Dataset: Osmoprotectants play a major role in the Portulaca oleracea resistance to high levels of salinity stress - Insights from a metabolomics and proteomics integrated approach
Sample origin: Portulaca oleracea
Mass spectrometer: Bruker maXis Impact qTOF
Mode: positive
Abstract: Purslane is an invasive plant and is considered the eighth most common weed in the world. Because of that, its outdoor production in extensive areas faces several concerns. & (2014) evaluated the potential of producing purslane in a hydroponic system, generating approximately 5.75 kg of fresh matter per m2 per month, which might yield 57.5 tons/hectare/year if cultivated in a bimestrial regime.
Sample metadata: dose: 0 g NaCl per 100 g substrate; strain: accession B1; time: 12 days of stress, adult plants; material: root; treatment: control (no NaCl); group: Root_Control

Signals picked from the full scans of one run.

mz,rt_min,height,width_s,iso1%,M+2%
315.3,0.07,6.9e3,1,-,-
303.2,0.07,6.1e3,2,-,-
293.3,0.08,1.6e5,1,18,12
307.3,0.08,1.5e5,1,2,5
363.4,0.08,4.3e4,1,-,-
287.2,0.08,2.4e4,1,-,-
305.2,0.08,1.8e4,2,11,-
447.3,0.08,1.2e4,4,37,-
301.3,0.08,1.1e4,4,-,-
548.5,0.08,1.0e4,2,-,-
377.4,0.08,8.8e3,1,34,-
343.3,0.08,8.0e3,2,-,-
376.4,0.08,7.7e3,1,38,-
475.4,0.08,7.6e3,1,38,-
329.3,0.08,7.6e3,2,-,-
694.1,0.08,7.3e3,3,37,-
304.3,0.08,6.9e3,1,-,-
403.4,0.08,6.2e3,1,-,-
371.3,0.08,5.7e3,4,-,-
373.3,0.08,5.6e3,1,36,-
285.2,0.08,5.3e3,2,26,27
419.3,0.08,5.0e3,2,28,-
419.4,0.08,4.5e3,1,31,-
310.3,0.08,3.8e3,2,-,-
327.2,0.08,3.6e3,2,29,-
299.2,0.08,3.3e3,4,-,-
404.4,0.08,2.8e3,2,-,-
311.2,0.08,2.6e3,2,-,-
322.0,0.09,2.8e5,3,1,2
293.2,0.09,1.7e5,3,17,11
294.2,0.09,6.5e4,3,29,4
663.5,0.09,3.6e4,2,42,12
294.2,0.09,2.8e4,3,22,9
608.5,0.09,1.4e4,2,45,-
680.5,0.09,1.4e4,2,45,-
310.2,0.09,1.3e4,3,29,26
522.6,0.09,1.2e4,1,44,12
550.6,0.09,1.2e4,3,54,-
564.4,0.09,9.4e3,2,35,-
626.7,0.09,7.8e3,2,55,-
598.6,0.09,7.8e3,3,45,-
740.6,0.09,7.8e3,2,57,19
363.3,0.09,6.9e3,2,-,-
650.5,0.09,6.6e3,2,40,-
694.5,0.09,5.6e3,2,-,-
1557.9,0.09,5.4e3,3,32,-
606.5,0.09,5.2e3,2,-,-
337.3,0.09,4.8e3,3,32,-
285.2,0.09,4.7e3,3,29,-
285.3,0.09,4.7e3,2,29,-
326.3,0.09,4.5e3,2,-,-
494.6,0.09,4.4e3,3,43,-
345.3,0.09,4.4e3,2,-,-
313.3,0.09,4.4e3,3,-,-
312.3,0.09,4.3e3,2,31,-
320.3,0.09,4.1e3,3,-,-
784.6,0.09,3.7e3,2,-,-
301.2,0.09,3.7e3,3,-,-
325.2,0.09,3.7e3,3,-,-
370.2,0.09,3.6e3,3,-,-
292.2,0.09,3.5e3,3,-,-
562.4,0.09,3.5e3,2,-,-
738.5,0.09,3.4e3,2,40,-
590.4,0.09,3.0e3,2,-,-
322.1,0.09,3.1e5,2,9,3
652.5,0.09,1.5e4,2,38,13
696.5,0.09,1.3e4,2,44,16
299.2,0.09,1.1e4,2,23,29
354.3,0.09,8.1e3,2,33,-
1308.0,0.09,6.1e3,3,32,-
297.3,0.09,6.0e3,3,18,-
298.2,0.09,4.6e3,2,-,-
523.6,0.09,4.1e3,2,35,-
325.2,0.09,3.9e3,2,-,-
337.3,0.09,3.8e3,2,-,-
292.2,0.09,3.5e3,2,-,-
341.3,0.09,3.2e3,2,-,-
299.2,0.09,3.1e3,3,-,-
315.1,0.09,2.9e3,3,-,-
327.2,0.09,2.8e3,5,-,-
300.2,0.09,2.8e3,3,-,-
328.3,0.09,2.7e3,2,-,-
356.3,0.09,2.6e3,2,-,-
303.2,0.09,2.6e3,2,-,-
546.4,0.09,2.6e3,2,-,-
430.9,0.10,5.7e4,2,8,-
446.9,0.10,1.3e4,2,-,-
838.8,0.10,9.3e3,2,-,-
566.9,0.10,7.3e3,2,-,-
974.8,0.10,6.3e3,2,-,-
702.9,0.10,6.2e3,2,-,-
1110.8,0.10,4.1e3,2,-,-
854.8,0.10,3.8e3,2,-,-
326.3,0.10,2.7e3,2,-,-
622.0,0.11,5.0e5,1,-,-
335.3,0.11,9.0e4,1,-,-
321.3,0.11,8.6e4,2,23,24
307.3,0.11,8.2e4,1,-,-
349.3,0.11,2.4e4,2,-,-
333.3,0.11,1.5e4,1,27,-
315.3,0.11,1.4e4,2,30,11
347.3,0.11,1.3e4,2,-,-
331.3,0.11,1.3e4,2,27,-
375.4,0.11,1.2e4,2,-,-
305.3,0.11,1.1e4,2,-,-
1524.0,0.11,9.6e3,2,21,-
1194.8,0.11,5.6e3,2,-,-
329.3,0.11,5.4e3,2,-,-
288.2,0.11,5.0e3,4,-,-
345.3,0.11,4.8e3,2,30,-
359.3,0.11,4.5e3,3,-,-
362.3,0.11,4.5e3,2,27,-
357.3,0.11,4.4e3,2,-,-
373.3,0.11,4.0e3,1,-,-
405.4,0.11,3.9e3,1,-,-
290.3,0.11,3.9e3,2,-,-
407.4,0.11,2.9e3,3,-,-
318.3,0.11,2.8e3,2,-,-
295.3,0.12,6.1e4,2,22,8
624.0,0.12,9.7e3,2,7,-
351.4,0.12,3.0e3,2,-,-
922.0,0.13,4.8e5,2,-,-
1223.0,0.14,7.1e4,3,19,-
1523.0,0.14,4.8e4,3,-,-
960.0,0.14,5.2e3,3,-,-
660.0,0.14,3.5e3,5,-,-
1559.9,0.15,4.6e3,2,30,-
1259.9,0.15,4.2e3,2,28,-
371.3,0.24,2.7e3,4,-,-
1522.0,0.26,5.6e3,2,-,-
295.3,0.28,4.1e3,6,-,-
294.9,0.30,4.2e3,8,-,-
469.3,0.34,2.8e3,45,-,-
294.9,0.34,3.5e3,4,-,-
371.3,0.35,2.9e3,14,-,-
294.9,0.40,4.2e3,6,-,-
329.2,0.41,3.0e3,41,-,-
295.3,0.44,3.3e3,13,-,-
371.3,0.50,2.9e3,3,-,-
622.0,0.51,8.8e3,3,-,-
294.9,0.52,3.8e3,8,-,-
338.3,0.52,3.2e3,48,-,-
622.0,0.58,7.8e3,10,-,-
922.0,0.65,7.8e3,54,-,-
294.9,0.68,5.0e3,9,-,-
429.2,0.72,6.0e3,46,-,-
294.9,0.77,3.7e3,4,-,-
622.0,0.79,7.7e3,27,-,-
305.1,0.81,3.9e3,17,-,-
294.9,0.82,3.8e3,2,-,-
323.1,0.85,2.7e3,5,-,-
371.3,0.88,2.6e3,9,-,-
547.4,0.89,3.4e3,33,-,-
413.3,0.92,9.0e3,47,37,-
318.1,0.92,8.6e3,3,15,-
436.1,0.93,6.0e3,5,26,16
316.1,0.93,5.4e3,6,-,-
330.1,0.93,4.0e3,4,25,-
433.1,0.93,3.0e3,2,45,-
348.1,0.93,1.6e4,4,25,7
365.1,0.94,1.1e5,2,15,4
329.2,0.94,3.1e3,22,-,-
301.1,0.94,2.7e3,7,-,-
339.1,0.95,9.5e3,4,20,15
431.1,0.95,8.8e3,3,27,-
355.1,0.95,3.5e3,4,-,-
381.1,0.96,1.4e4,4,18,15
307.1,0.96,2.6e3,3,-,-
323.1,0.97,4.1e3,3,-,-
433.1,0.97,3.1e3,2,-,-
286.1,0.98,3.6e4,9,16,4
325.1,0.98,3.5e3,4,34,-
323.1,0.99,5.0e3,3,36,-
353.1,0.99,2.7e3,6,27,-
383.2,0.99,2.6e3,5,-,-
371.3,1.05,2.5e3,9,-,-
323.1,1.13,2.7e3,8,-,-
307.2,1.14,2.7e3,7,-,-
295.0,1.17,3.7e3,3,-,-
286.1,1.21,9.7e3,7,-,-
294.9,1.21,3.6e3,11,-,-
371.3,1.22,3.0e3,5,-,-
622.0,1.23,5.5e3,28,-,-
285.3,1.23,4.1e3,4,-,-
295.0,1.24,3.5e3,2,-,-
294.9,1.33,3.6e3,9,27,22
305.1,1.39,5.7e3,65,-,-
286.1,1.41,5.3e3,2,-,-
323.1,1.47,2.7e3,5,-,-
286.1,1.48,4.5e3,5,-,-
371.3,1.49,2.5e3,8,-,-
323.1,1.62,2.6e3,3,-,-
934.6,1.69,2.7e3,5,71,29
294.9,1.72,3.8e3,10,-,-
622.0,1.78,9.0e3,23,13,-
323.1,1.80,2.8e3,9,-,-
294.9,1.84,3.2e3,5,-,-
310.3,1.87,1.8e4,2,-,-
381.3,1.87,3.0e3,6,27,-
332.3,1.89,6.7e3,4,25,-
